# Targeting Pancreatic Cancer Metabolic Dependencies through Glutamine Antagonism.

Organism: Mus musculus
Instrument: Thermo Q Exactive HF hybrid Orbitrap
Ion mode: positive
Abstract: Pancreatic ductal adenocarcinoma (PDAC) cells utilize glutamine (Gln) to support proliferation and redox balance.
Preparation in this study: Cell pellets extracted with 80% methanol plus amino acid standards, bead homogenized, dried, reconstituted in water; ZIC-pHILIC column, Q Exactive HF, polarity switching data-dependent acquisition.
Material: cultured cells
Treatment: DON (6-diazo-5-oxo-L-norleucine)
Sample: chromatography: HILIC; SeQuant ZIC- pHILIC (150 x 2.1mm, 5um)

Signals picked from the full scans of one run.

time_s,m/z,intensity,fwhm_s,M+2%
8,121.8711,5.7e4,8,-
9,179.0639,2.1e5,8,-
9,122.0846,1.2e5,12,-
9,121.8941,1.1e5,9,-
9,139.1192,9.9e4,9,-
9,159.1129,8.4e4,13,-
9,121.8726,7.9e4,6,-
9,78.0238,7.8e4,4,-
9,182.0846,6.4e4,7,-
9,256.2627,6.2e4,5,-
9,120.0809,5.8e4,11,-
9,127.0729,5.7e4,5,-
9,487.5844,5.5e4,6,-
9,91.0547,5.0e4,7,-
9,121.9156,4.6e4,8,-
9,121.9175,4.1e4,11,-
9,684.2003,3.9e4,7,-
9,139.0501,3.8e4,121,-
9,200.1834,3.8e4,5,-
9,78.0123,3.7e4,6,-
9,78.0128,3.3e4,8,-
9,186.1853,3.3e4,13,-
9,184.1122,3.2e4,21,-
11,92.1107,5.3e4,13,-
11,121.8927,3.3e4,9,-
15,151.0965,2.5e5,12,-
15,170.0964,1.3e5,22,-
15,136.0216,3.6e4,14,-
15,303.2159,3.3e4,18,-
16,107.0706,5.6e4,19,-
18,102.0553,5.1e4,19,-
19,115.0948,3.7e4,44,-
19,124.0394,3.4e4,46,-
20,217.1068,7.9e4,30,-
24,212.0402,3.9e4,12,-
24,252.0480,3.7e4,19,-
34,212.1494,4.4e4,12,-
35,187.1229,4.2e4,44,-
42,212.1510,5.4e4,8,-
42,121.8933,3.2e4,9,-
47,212.0387,4.9e4,23,-
51,212.1518,4.3e4,12,-
58,103.9557,8.3e4,52,-
65,206.0247,2.1e5,50,-
66,335.1294,5.0e4,81,-
67,212.1500,4.3e4,16,-
69,147.9835,6.4e4,117,-
70,121.8920,3.4e4,11,-
73,169.0722,4.2e4,80,-
78,170.0646,3.7e4,78,-
79,81.0453,6.6e4,129,-
79,212.1514,5.7e4,18,-
79,252.0486,3.7e4,25,-
81,103.9557,9.6e4,37,-
81,237.9107,6.2e4,103,-
85,212.0383,5.8e4,11,-
91,212.1500,6.0e4,16,-
92,121.8942,3.4e4,10,-
94,121.9171,3.5e4,18,-
95,186.2214,3.6e4,124,-
99,103.9556,9.0e4,7,-
99,121.9135,3.6e4,13,-
99,121.8686,3.6e4,11,-
99,77.9986,3.3e4,9,-
104,121.8909,3.4e4,12,-
104,121.8695,3.4e4,7,-
106,447.1587,3.7e4,77,-
107,405.1980,8.2e4,114,-
107,121.9140,3.3e4,13,-
108,212.0337,8.3e4,109,-
108,212.0400,6.8e4,23,-
108,121.8930,4.0e4,11,-
110,145.9854,1.9e5,117,-
110,77.9999,3.2e4,11,-
112,121.8711,3.3e4,16,-
114,236.0724,1.7e5,109,-
116,446.1667,7.1e4,89,-
116,252.0484,4.5e4,15,-
118,121.8942,3.8e4,5,-
120,193.0947,6.2e4,64,-
120,121.8927,3.8e4,8,-
122,166.9749,5.4e4,111,-
122,461.1370,4.1e4,73,-
126,173.1648,4.7e4,121,-
127,423.1813,1.8e5,18,-
127,212.1500,9.3e4,28,-
128,212.0401,1.1e5,9,-
130,532.4375,5.8e4,112,-
130,531.4058,3.6e4,56,-
130,280.1207,3.6e4,8,-
130,204.0871,3.6e4,74,-
131,605.5500,1.7e5,12,-
131,212.0382,1.1e5,10,-
131,365.3035,1.1e5,47,-
131,313.1750,1.0e5,94,-
131,367.3195,9.6e4,16,-
131,816.5721,9.0e4,12,-
131,775.5465,9.0e4,8,-
131,838.5568,8.9e4,10,-
131,889.5762,8.3e4,12,-
131,241.1542,7.4e4,56,-
131,814.5577,7.2e4,12,-
131,213.1226,7.1e4,127,-
131,766.5571,6.5e4,5,-
131,422.1827,3.6e4,9,-
131,757.5350,3.4e4,6,-
132,880.5889,2.4e5,14,-
132,385.2730,2.2e5,10,-
132,902.5727,1.7e5,16,-
132,631.5648,1.7e5,10,-
132,365.2060,1.5e5,325,-
132,337.2729,1.4e5,14,-
132,599.5019,1.3e5,14,-
132,887.5619,1.3e5,16,-
132,878.5737,1.1e5,14,-
132,863.5623,1.1e5,16,-
132,121.8760,9.8e4,29,-
132,212.1517,9.8e4,13,-
132,611.5394,9.4e4,11,-
132,589.5544,7.6e4,21,-
132,812.5414,6.9e4,10,-
132,655.5645,6.4e4,6,-
132,231.1337,6.0e4,83,-
132,876.5563,5.8e4,10,-
132,840.5730,5.7e4,14,-
132,700.5708,5.2e4,9,-
132,852.5592,5.0e4,6,-
132,837.5460,3.9e4,6,-
134,538.5176,1.8e5,28,-
134,646.6120,1.1e5,43,-
134,840.6449,9.4e4,55,-
134,193.1335,8.1e4,168,-
134,885.5459,7.8e4,16,-
134,802.6282,7.5e4,20,-
134,854.5728,7.3e4,11,-
134,826.6644,5.9e4,25,-
134,615.5324,5.4e4,7,-
134,549.4856,5.3e4,7,-
136,733.5917,2.1e5,57,-
136,575.5020,1.8e5,16,-
136,785.6495,1.7e5,27,-
136,536.5025,1.2e5,25,-
136,822.6337,9.9e4,52,-
136,816.7010,6.9e4,7,-
136,885.3677,6.9e4,16,-
136,78.0297,6.4e4,10,-
136,673.6148,5.8e4,12,-
138,487.2958,2.2e5,14,-
138,78.0120,2.1e5,14,-
138,71.0860,2.0e5,10,-
138,705.5884,2.0e5,22,-
138,832.5822,1.9e5,34,-
138,802.6654,1.7e5,32,-
138,77.9895,1.4e5,30,-
138,520.5074,1.2e5,30,-
138,756.5875,1.1e5,47,-
138,706.5720,1.1e5,32,-
138,798.5983,9.5e4,37,-
138,637.5748,8.7e4,37,-
138,78.0183,8.2e4,10,-
138,749.5305,7.0e4,19,-
140,702.2115,2.1e5,14,47
140,420.3312,2.0e5,21,-
140,837.6178,1.8e5,25,-
140,720.5510,1.7e5,31,-
140,223.0632,1.6e5,18,-
140,554.1747,1.5e5,14,-
140,842.6604,1.3e5,32,-
140,445.1188,1.2e5,8,-
140,654.3299,1.2e5,10,-
140,822.6556,1.0e5,23,-
140,297.0820,1.0e5,18,-
140,467.1182,1.0e5,12,-
140,403.2801,1.0e5,20,-
140,518.4921,7.8e4,29,-
140,121.8674,7.6e4,27,-
140,784.6199,6.8e4,22,-
142,86.0969,2.3e5,133,-
142,702.5049,2.2e5,21,-
142,749.6234,2.0e5,27,-
142,801.6532,1.7e5,40,-
142,776.2290,1.5e5,18,59
142,344.0751,1.3e5,16,-
142,355.0690,1.3e5,21,-
142,692.5210,1.3e5,36,-
142,77.9884,1.1e5,54,-
142,78.0214,1.0e5,28,-
142,77.9978,9.4e4,22,-
142,367.3353,9.2e4,23,-
142,796.5819,8.4e4,16,-
142,248.0585,7.8e4,12,-
142,191.0530,7.6e4,8,-
142,77.9965,6.6e4,22,-
142,121.9092,6.1e4,20,-
142,771.5718,5.9e4,29,-
142,322.0770,5.5e4,10,-
142,799.6657,4.6e4,16,-
144,749.6152,2.4e5,29,-
144,728.5568,2.3e5,63,-
144,113.1326,2.2e5,12,-
